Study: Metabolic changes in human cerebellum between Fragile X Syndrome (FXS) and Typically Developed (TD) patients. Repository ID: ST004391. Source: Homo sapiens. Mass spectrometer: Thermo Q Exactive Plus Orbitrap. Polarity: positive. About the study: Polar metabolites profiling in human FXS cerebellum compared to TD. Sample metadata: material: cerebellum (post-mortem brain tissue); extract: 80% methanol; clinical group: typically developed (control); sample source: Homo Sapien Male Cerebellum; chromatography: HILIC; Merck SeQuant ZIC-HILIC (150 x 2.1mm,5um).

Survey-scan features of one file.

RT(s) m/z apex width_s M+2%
655 708.512 2.7e4 13 -
656 828.256 1.5e5 15 -
656 710.221 1.2e5 20 -
656 828.088 9.7e4 18 -
656 112.076 3.6e4 12 -
656 124.041 2.7e4 15 -
658 110.060 4.1e4 40 -
658 145.097 3.2e4 31 -
658 398.265 3.1e4 47 -
659 86.097 1.6e5 29 -
659 263.087 4.4e4 10 -
659 153.091 3.7e4 31 -
659 159.990 3.2e4 37 -
659 560.470 3.1e4 32 -
661 709.648 7.9e4 25 -
661 827.921 7.8e4 20 -
661 841.955 6.1e4 6 -
661 621.694 5.9e4 9 -
661 180.159 3.4e4 19 -
661 152.071 3.3e4 18 -
662 828.587 1.2e5 10 -
662 664.740 1.0e5 47 -
662 212.087 7.0e4 16 -
662 710.507 5.4e4 18 -
662 215.094 4.8e4 18 -
662 164.921 4.1e4 9 -
662 139.075 2.9e4 12 -
662 180.067 2.6e4 13 -
664 710.077 1.7e5 20 -
664 709.791 1.3e5 25 -
664 444.031 1.1e5 13 -
664 212.085 8.2e4 73 -
664 236.948 7.2e4 10 -
664 277.974 7.0e4 12 -
664 249.072 5.7e4 9 -
664 166.015 5.6e4 9 -
664 759.221 4.3e4 85 -
664 230.175 3.6e4 15 -
664 180.895 3.5e4 7 -
664 216.123 3.3e4 13 -
664 144.102 3.2e4 29 -
664 178.123 3.0e4 7 -
664 709.491 3.0e4 18 -
665 142.939 1.0e5 13 -
665 158.912 4.2e4 9 -
665 200.128 3.1e4 40 -
665 925.952 3.1e4 12 -
665 181.014 2.7e4 13 -
667 771.794 3.9e4 13 -
668 855.863 8.6e4 9 -
668 710.364 8.0e4 29 -
668 142.086 4.0e4 51 -
668 156.007 2.8e4 12 -
671 987.702 1.6e5 4 -
671 932.661 1.0e5 15 -
671 139.050 3.2e4 7 -
672 988.290 1.2e5 44 -
672 985.936 7.0e4 9 -
672 895.432 6.2e4 10 -
674 933.609 1.4e5 6 -
674 134.081 7.6e4 71 -
674 708.513 5.5e4 19 -
674 358.233 3.5e4 54 -
675 988.231 1.5e5 15 -
675 987.525 1.4e5 15 -
675 934.109 1.2e5 6 -
675 989.174 9.9e4 12 -
675 987.407 9.3e4 16 -
675 199.996 3.4e4 18 -
677 884.788 8.5e4 19 -
677 884.577 7.2e4 12 -
677 180.904 4.3e4 64 -
677 232.170 3.4e4 21 -
678 990.054 9.1e4 10 -
678 987.762 6.8e4 10 -
678 885.000 5.2e4 15 -
678 98.072 3.6e4 12 -
678 216.878 3.4e4 13 -
678 112.076 3.2e4 34 -
678 122.086 3.2e4 7 -
678 109.856 2.6e4 12 -
680 988.349 2.1e5 13 -
680 987.583 1.1e5 16 -
680 934.053 9.9e4 26 -
680 884.682 9.7e4 6 -
680 989.644 8.4e4 16 -
680 989.291 7.6e4 9 -
680 627.200 5.1e4 15 -
680 855.934 4.8e4 10 -
680 936.163 3.2e4 16 -
680 132.981 2.9e4 10 -
681 933.719 2.3e5 19 -
681 988.997 2.2e5 13 -
681 933.553 1.8e5 15 -
681 933.498 1.4e5 19 -
681 987.643 9.3e4 29 -
681 933.443 7.0e4 19 -
681 884.472 5.0e4 9 -
681 987.880 4.8e4 10 -
681 212.106 4.7e4 20 -
